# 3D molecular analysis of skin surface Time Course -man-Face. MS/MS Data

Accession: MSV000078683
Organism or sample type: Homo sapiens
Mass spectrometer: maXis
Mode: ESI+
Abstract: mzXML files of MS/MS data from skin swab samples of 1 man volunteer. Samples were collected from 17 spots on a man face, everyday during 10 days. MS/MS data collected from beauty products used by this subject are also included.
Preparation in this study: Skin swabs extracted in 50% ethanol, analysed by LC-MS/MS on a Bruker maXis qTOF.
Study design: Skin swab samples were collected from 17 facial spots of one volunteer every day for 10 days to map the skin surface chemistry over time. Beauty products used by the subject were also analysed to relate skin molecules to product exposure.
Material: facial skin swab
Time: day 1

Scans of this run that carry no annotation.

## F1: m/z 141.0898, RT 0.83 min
97.032 92
97.967 100
121.041 63
124.103 86
125.018 54
141.089 69

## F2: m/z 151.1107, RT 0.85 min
109.062 84
109.101 73
132.892 39
133.073 35
135.094 75
149.027 71
149.056 100

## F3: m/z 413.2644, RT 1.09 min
102.968 82
129.052 100
139.953 82
177.176 12
200.971 75
273.955 53
280.163 71
323.108 51
339.220 73
342.170 78
364.852 61
373.198 88

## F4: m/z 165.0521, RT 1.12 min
104.009 39
120.081 100
149.151 14
155.897 5
163.032 7

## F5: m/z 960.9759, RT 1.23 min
609.091 15
637.446 35
649.355 83
688.821 55
688.884 60
743.001 85
751.832 97
798.006 57
806.524 95
845.932 100
912.860 67
959.011 63

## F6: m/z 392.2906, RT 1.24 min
149.021 100
221.079 35
229.108 29
277.070 36
279.168 34
285.942 57
303.912 59
319.206 22
341.004 24
377.319 19
383.168 37

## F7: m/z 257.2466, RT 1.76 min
125.094 32
142.941 31
144.827 37
150.066 50
151.050 59
163.152 50
169.023 38
179.075 27
184.912 36
185.929 13
187.918 15
188.101 22
194.129 59
196.948 40
197.015 47
197.188 37
209.072 35
215.023 39
216.967 43
221.147 42
223.138 40
223.191 54
227.040 26
236.943 30
238.229 31
242.000 31
257.249 100

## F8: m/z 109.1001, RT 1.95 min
107.084 100

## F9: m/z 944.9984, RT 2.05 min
164.921 69
175.042 85
254.273 59
533.763 80
557.851 61
569.119 44
612.875 78
615.133 54
630.166 78
645.709 92
656.261 97
667.289 100
669.435 75
677.798 68
677.834 29
678.845 54
682.339 12
689.381 66
750.425 58
750.829 76
757.475 71
767.686 56
771.408 36
786.210 63
820.796 17
824.398 76
828.873 31
837.836 46
839.415 58
871.740 83
936.305 68
937.962 32
944.996 63

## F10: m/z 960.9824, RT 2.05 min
262.973 56
355.177 58
461.243 100
476.911 52
488.455 62
607.781 56
628.928 82
670.841 64
675.820 66
685.613 64
686.922 38
708.809 84
726.842 12
742.692 48
743.794 28
744.597 54
810.310 80
820.785 60
825.987 88
868.758 38

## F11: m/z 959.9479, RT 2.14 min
221.147 83
254.150 70
284.987 30
338.411 81
399.861 58
502.226 49
522.934 51
526.892 57
528.039 64
529.083 75
574.306 100
589.868 70
628.872 85
639.040 64
644.298 55
651.370 60
664.474 64
666.271 66
693.808 55
693.992 53
711.965 64
727.411 79
756.763 77
759.914 53
767.752 70
771.722 70
790.339 79
799.328 43
824.283 43
825.976 68
834.992 85
835.389 79
860.734 45
877.874 77
885.373 60
958.002 75

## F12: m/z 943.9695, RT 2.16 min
233.081 48
485.692 10
670.048 60
738.284 72
738.360 15
749.439 72
762.375 100
787.025 27
791.084 22
792.982 65
809.914 28
830.002 60
837.819 30
873.064 57
